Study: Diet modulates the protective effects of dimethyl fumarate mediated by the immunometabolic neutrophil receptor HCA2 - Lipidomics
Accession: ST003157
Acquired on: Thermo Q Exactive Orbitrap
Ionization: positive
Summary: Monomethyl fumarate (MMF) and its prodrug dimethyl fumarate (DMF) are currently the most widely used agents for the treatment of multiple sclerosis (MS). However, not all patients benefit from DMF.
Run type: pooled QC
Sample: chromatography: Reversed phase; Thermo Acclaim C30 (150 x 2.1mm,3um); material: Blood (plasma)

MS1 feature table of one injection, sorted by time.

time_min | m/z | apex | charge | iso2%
7.29 | 1243.7492 | 4.5e5 | 1 | -
7.29 | 654.5288 | 3.1e5 | - | -
7.29 | 672.5402 | 3.0e5 | - | -
7.29 | 959.1216 | 2.4e5 | - | -
7.29 | 1398.8003 | 2.3e5 | 1 | -
7.33 | 829.6779 | 6.4e5 | - | -
7.33 | 858.5229 | 4.0e5 | - | -
7.33 | 621.4867 | 3.3e5 | - | -
7.33 | 1091.7469 | 3.1e5 | - | -
7.33 | 814.5329 | 3.0e5 | - | -
7.33 | 891.6177 | 2.8e5 | - | -
7.37 | 774.5625 | 5.4e6 | 1 | -
7.37 | 920.5367 | 5.1e6 | 1 | 22
7.37 | 796.5442 | 1.3e6 | 1 | -
7.37 | 1682.1093 | 1.1e6 | 1 | -
7.37 | 925.2691 | 8.6e5 | - | -
7.37 | 703.8229 | 8.0e5 | 3 | -
7.37 | 762.5034 | 7.6e5 | 1 | -
7.37 | 830.6751 | 7.5e5 | - | -
7.37 | 924.2669 | 7.4e5 | - | -
7.37 | 1068.7309 | 6.5e5 | 2 | -
7.37 | 1606.0771 | 6.1e5 | 1 | -
7.37 | 1556.0630 | 6.0e5 | 1 | -
7.37 | 860.4913 | 5.2e5 | - | -
7.37 | 889.6168 | 5.2e5 | - | -
7.37 | 914.5942 | 3.8e5 | 2 | -
7.40 | 870.5212 | 4.8e6 | 1 | -
7.40 | 630.4453 | 3.9e6 | 1 | 7
7.40 | 1632.0932 | 2.3e6 | 1 | -
7.40 | 868.5222 | 2.0e6 | 1 | -
7.40 | 1611.1155 | 1.9e6 | - | -
7.40 | 818.5073 | 1.5e6 | 1 | -
7.40 | 1046.7183 | 9.4e5 | 2 | -
7.40 | 1660.1277 | 8.7e5 | 1 | -
7.40 | 590.4794 | 8.1e5 | - | -
7.40 | 988.5241 | 7.7e5 | 1 | -
7.40 | 1217.3134 | 7.3e5 | - | -
7.40 | 937.5258 | 7.2e5 | - | -
7.40 | 784.5644 | 7.1e5 | - | -
7.40 | 910.5070 | 6.5e5 | 1 | -
7.40 | 689.4811 | 5.3e5 | - | -
7.40 | 1057.5127 | 4.6e5 | - | -
7.40 | 839.5991 | 4.5e5 | - | -
7.40 | 1074.4815 | 4.5e5 | - | -
7.40 | 777.5859 | 4.4e5 | - | -
7.40 | 1056.5108 | 4.1e5 | - | -
7.40 | 927.2651 | 4.1e5 | - | -
7.40 | 704.8259 | 3.8e5 | - | -
7.40 | 764.5179 | 3.7e5 | - | -
7.40 | 828.0435 | 3.6e5 | - | -
7.40 | 934.5524 | 3.6e5 | - | -
7.40 | 1504.0881 | 3.4e5 | - | -
7.40 | 1226.8037 | 3.1e5 | - | -
7.40 | 803.6605 | 2.9e5 | - | -
7.40 | 1506.0461 | 2.8e5 | 1 | -
7.40 | 1033.7083 | 2.4e5 | - | -
7.45 | 727.5736 | 3.2e6 | 1 | 13
7.45 | 1582.0783 | 2.8e6 | 1 | -
7.45 | 1532.0612 | 2.3e6 | 1 | -
7.45 | 768.4937 | 1.9e6 | 1 | -
7.45 | 677.5580 | 1.6e6 | 1 | -
7.45 | 1510.0788 | 1.6e6 | 1 | -
7.45 | 429.3714 | 1.3e6 | 1 | -
7.45 | 742.5360 | 1.3e6 | 1 | -
7.45 | 749.5545 | 8.9e5 | 1 | -
7.45 | 938.5079 | 8.0e5 | 1 | -
7.45 | 699.5394 | 7.5e5 | - | -
7.45 | 1167.8007 | 7.1e5 | - | -
7.45 | 803.0366 | 6.9e5 | - | -
7.45 | 1192.3073 | 5.4e5 | 2 | -
7.45 | 778.0273 | 5.2e5 | - | -
7.45 | 810.5905 | 4.0e5 | - | -
7.45 | 573.4864 | 3.5e5 | - | -
7.45 | 760.1993 | 3.4e5 | - | -
7.45 | 811.4800 | 2.5e5 | - | -
7.50 | 820.5062 | 6.0e6 | 1 | 12
7.50 | 623.5021 | 3.7e6 | 1 | 9
7.50 | 798.5623 | 2.6e6 | 1 | -
7.50 | 1482.0469 | 1.7e6 | 1 | 55
7.50 | 730.4689 | 1.5e6 | - | -
7.50 | 1474.8399 | 1.3e6 | 1 | -
7.50 | 1460.0687 | 1.3e6 | 1 | 43
7.50 | 900.5577 | 1.3e6 | 1 | 46
7.50 | 905.5161 | 1.0e6 | - | -
7.50 | 888.4905 | 8.1e5 | - | -
7.50 | 837.4936 | 8.1e5 | 1 | -
7.50 | 1492.8673 | 7.3e5 | - | -
7.50 | 884.5354 | 5.1e5 | 1 | -
7.50 | 848.5748 | 5.1e5 | - | -
7.50 | 693.4449 | 4.9e5 | - | -
7.50 | 789.5846 | 4.0e5 | - | -
7.50 | 839.5537 | 3.5e5 | - | -
7.50 | 893.0829 | 2.6e5 | - | -
7.55 | 1024.7053 | 1.0e6 | 2 | -
7.55 | 1496.8181 | 8.7e5 | - | -
7.55 | 883.5312 | 4.0e5 | - | -
7.60 | 1486.0809 | 1.8e6 | 1 | -
7.60 | 1508.0619 | 1.6e6 | 1 | -
7.60 | 743.5669 | 1.1e6 | - | -
7.60 | 1168.3035 | 8.4e5 | 2 | -
7.60 | 1143.2971 | 5.8e5 | - | -
7.60 | 719.4601 | 5.2e5 | - | -
7.65 | 846.5208 | 7.2e6 | 1 | 17
7.65 | 721.5839 | 5.3e6 | 1 | -
7.65 | 1512.0958 | 5.0e6 | 1 | 40
7.65 | 1534.0772 | 4.7e6 | 1 | 102
7.65 | 880.5815 | 3.5e6 | 1 | -
7.65 | 803.6023 | 3.4e6 | 1 | 14
7.65 | 1558.0776 | 3.0e6 | 1 | -
7.65 | 794.5090 | 2.2e6 | 1 | -
7.65 | 814.5340 | 2.0e6 | 1 | -
7.65 | 1467.0831 | 1.8e6 | 1 | -
7.65 | 1227.7521 | 1.3e6 | 1 | -
7.65 | 1249.7355 | 1.3e6 | 1 | -
7.65 | 1002.6928 | 1.2e6 | 2 | -
7.65 | 825.5844 | 1.2e6 | - | -
7.65 | 802.5907 | 1.0e6 | - | -
7.65 | 1157.3106 | 8.5e5 | - | -
7.65 | 1658.1106 | 8.1e5 | - | -
7.65 | 836.4929 | 7.1e5 | - | -
7.65 | 1156.3037 | 7.0e5 | - | -
7.65 | 1215.3097 | 6.5e5 | - | -
7.65 | 1202.8000 | 5.8e5 | - | -
7.65 | 1626.0722 | 5.6e5 | 1 | -
7.65 | 835.6005 | 4.9e5 | - | -
7.65 | 779.0361 | 4.6e5 | - | -
7.65 | 649.5160 | 4.1e5 | - | -
7.65 | 689.8165 | 2.6e5 | - | -
7.69 | 896.5355 | 1.0e7 | 1 | 13
7.69 | 1231.8312 | 3.7e6 | - | -
7.69 | 844.5213 | 3.4e6 | 1 | -
7.69 | 1206.3214 | 3.3e6 | 2 | -
7.69 | 756.6236 | 2.7e6 | 1 | -
7.69 | 1652.0806 | 2.4e6 | 1 | -
7.69 | 738.5031 | 2.3e6 | 1 | -
7.69 | 1702.0944 | 2.1e6 | - | -
7.69 | 756.6092 | 1.8e6 | - | -
7.69 | 1517.1015 | 1.8e6 | 1 | -
7.69 | 788.5190 | 1.7e6 | 1 | -
7.69 | 1181.3147 | 1.7e6 | 2 | -
7.69 | 964.5201 | 1.7e6 | 1 | -
7.69 | 756.4953 | 1.7e6 | - | -
7.69 | 980.6807 | 1.7e6 | 2 | -
7.69 | 1584.5951 | 1.6e6 | 1 | -
7.69 | 1610.6014 | 1.3e6 | - | -
7.69 | 913.5245 | 1.3e6 | - | -
7.69 | 1241.3187 | 1.1e6 | - | -
7.69 | 1495.1204 | 1.1e6 | - | -
7.69 | 804.0413 | 1.0e6 | - | -
7.69 | 756.4605 | 1.0e6 | - | -
7.69 | 1571.0816 | 1.0e6 | - | -
7.69 | 597.4852 | 9.6e5 | - | -
7.69 | 1193.3123 | 8.6e5 | 2 | -
7.69 | 886.5069 | 7.8e5 | 1 | -
7.69 | 1677.0832 | 7.7e5 | - | -
7.69 | 1148.3191 | 7.2e5 | - | -
7.69 | 865.6176 | 7.0e5 | 1 | -
7.69 | 1601.0701 | 6.0e5 | 1 | -
7.69 | 1596.5930 | 5.9e5 | 2 | -
7.69 | 445.3660 | 5.3e5 | - | -
7.69 | 815.5984 | 4.9e5 | - | -
7.69 | 674.4724 | 3.7e5 | - | -
7.74 | 806.5048 | 4.2e6 | - | -
7.74 | 734.5749 | 2.9e6 | 1 | -
7.74 | 1608.0924 | 2.7e6 | 1 | -
7.74 | 1232.3328 | 2.0e6 | - | -
7.74 | 1240.8190 | 1.8e6 | - | -
7.74 | 692.5215 | 1.8e6 | 1 | -
7.74 | 549.4868 | 1.3e6 | - | -
7.74 | 1218.3228 | 5.9e5 | 2 | -
7.80 | 818.5662 | 6.8e6 | 1 | 15
7.80 | 764.5569 | 4.4e6 | 1 | -
7.80 | 1709.0565 | 1.3e6 | 1 | -
7.80 | 1219.8285 | 5.6e5 | - | -
7.86 | 881.5123 | 1.1e7 | 1 | -
7.86 | 859.5301 | 9.0e6 | 1 | -
7.86 | 903.4957 | 4.0e6 | - | -
7.86 | 1741.0401 | 2.3e6 | 1 | -
7.86 | 741.5518 | 2.1e6 | - | -
7.86 | 1718.0545 | 2.0e6 | 1 | 52
7.86 | 1639.0644 | 1.8e6 | - | -
7.86 | 1735.0820 | 1.6e6 | - | -
7.86 | 1662.0526 | 1.2e6 | - | -
7.86 | 958.6640 | 1.2e6 | 2 | -
7.86 | 1737.0774 | 8.6e5 | - | -
7.86 | 1673.0637 | 8.1e5 | 1 | -
7.86 | 937.6528 | 6.5e5 | - | -
7.90 | 1641.0866 | 5.4e6 | 1 | 65
7.90 | 1610.1068 | 5.2e6 | 1 | -
7.90 | 718.5366 | 4.3e6 | 1 | -
7.90 | 1663.0661 | 3.9e6 | 1 | 79
7.90 | 1685.0522 | 2.7e6 | 1 | 85
7.90 | 738.5407 | 2.5e6 | 1 | -
7.90 | 1636.5850 | 1.6e6 | 1 | -
7.90 | 715.5743 | 1.2e6 | - | -
7.90 | 1229.8294 | 1.1e6 | - | -
7.90 | 1194.3212 | 1.0e6 | 2 | -
7.90 | 1635.5837 | 8.5e5 | - | -
7.90 | 936.6522 | 8.5e5 | 2 | -
7.90 | 1768.0531 | 5.1e5 | - | -
